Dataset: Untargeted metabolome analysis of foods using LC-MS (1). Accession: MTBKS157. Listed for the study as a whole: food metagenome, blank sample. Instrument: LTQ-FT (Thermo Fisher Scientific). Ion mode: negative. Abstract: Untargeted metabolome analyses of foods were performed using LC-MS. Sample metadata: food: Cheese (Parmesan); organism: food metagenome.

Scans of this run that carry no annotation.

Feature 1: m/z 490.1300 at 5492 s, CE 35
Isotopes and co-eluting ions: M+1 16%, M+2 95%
strong: 454.201
weak: 452.247

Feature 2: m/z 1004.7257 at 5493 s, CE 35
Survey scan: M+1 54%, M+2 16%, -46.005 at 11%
strong: 544.227 / 605.497 / 749.407 / 901.721 / 969.693
weak: 438.505 / 721.125 / 925.226 / 945.770

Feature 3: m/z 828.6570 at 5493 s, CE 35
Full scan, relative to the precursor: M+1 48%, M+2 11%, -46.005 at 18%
strong: 782.614
weak: 281.316 / 331.316 / 349.341 / 460.385 / 464.304 / 480.491 / 484.402 / 498.483 / 514.108 / 558.310 / 620.655 / 723.367 / 760.612 / 790.305 / 792.159 / 810.470

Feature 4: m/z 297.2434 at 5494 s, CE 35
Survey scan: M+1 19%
strong: 169.060 / 171.021 / 185.122 / 279.259
weak: 97.113 / 125.087 / 127.051 / 141.018 / 153.024 / 155.081 / 167.195 / 182.952 / 183.949 / 197.031 / 199.007 / 225.235 / 238.913 / 261.151 / 277.327 / 280.344

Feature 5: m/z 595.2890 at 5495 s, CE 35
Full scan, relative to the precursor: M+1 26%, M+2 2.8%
strong: 223.047 / 241.065 / 315.146
weak: 233.048 / 259.069 / 261.292 / 280.906 / 333.126 / 367.005 / 395.487 / 412.307 / 432.470 / 433.293 / 478.523 / 479.135 / 481.806 / 491.333 / 497.966 / 502.382 / 523.114 / 531.236 / 533.526 / 535.556 / 539.128 / 541.284 / 549.283 / 550.538 / 551.327 / 558.783 / 559.615 / 560.959 / 561.714 / 576.203 / 577.436 / 580.401

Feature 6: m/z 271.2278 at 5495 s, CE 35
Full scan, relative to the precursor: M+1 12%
strong: 197.183 / 225.236 / 226.261 / 254.210
weak: 183.228 / 184.193 / 228.218 / 253.257

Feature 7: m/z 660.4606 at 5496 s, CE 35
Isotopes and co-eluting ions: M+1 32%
strong: 199.125 / 253.272 / 281.309 / 478.337
weak: 200.216 / 228.264 / 379.265 / 396.269 / 407.419 / 424.477 / 425.495 / 450.274 / 461.560 / 479.387 / 593.398 / 615.086 / 626.501

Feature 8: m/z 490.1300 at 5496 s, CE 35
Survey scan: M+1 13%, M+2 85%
strong: 454.209
weak: 201.003 / 452.124 / 455.207

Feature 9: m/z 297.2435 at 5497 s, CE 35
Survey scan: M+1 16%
strong: 171.041 / 185.083 / 279.262
weak: 125.051 / 127.049 / 141.022 / 152.982 / 155.141 / 169.030 / 183.018 / 184.129 / 212.887 / 225.239 / 233.216 / 237.073 / 239.185 / 262.023 / 277.200

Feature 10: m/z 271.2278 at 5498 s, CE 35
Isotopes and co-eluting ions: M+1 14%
strong: 197.165 / 198.212 / 225.230 / 226.221 / 254.306
weak: 183.183 / 184.222 / 227.209 / 228.259 / 252.145 / 253.201

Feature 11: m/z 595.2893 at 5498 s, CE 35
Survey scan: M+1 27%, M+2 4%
strong: 223.060 / 241.052 / 315.066
weak: 201.016 / 259.023 / 321.871 / 327.120 / 333.019 / 341.010 / 351.255 / 367.410 / 405.332 / 433.320 / 462.374 / 463.158 / 466.189 / 489.568 / 507.113 / 509.370 / 515.313 / 531.154 / 535.156 / 541.284 / 549.264 / 550.529 / 556.439 / 558.355 / 559.322 / 561.533 / 562.622 / 576.296 / 577.529

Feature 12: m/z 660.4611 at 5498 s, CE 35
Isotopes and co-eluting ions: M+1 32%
strong: 199.122 / 253.304 / 281.309 / 478.376
weak: 195.835 / 227.165 / 228.138 / 254.245 / 366.198 / 378.340 / 381.181 / 382.947 / 389.100 / 396.353 / 397.230 / 406.011 / 414.271 / 424.415 / 450.436 / 460.480 / 479.464 / 593.438 / 623.514 / 625.174 / 633.355 / 635.055 / 643.655
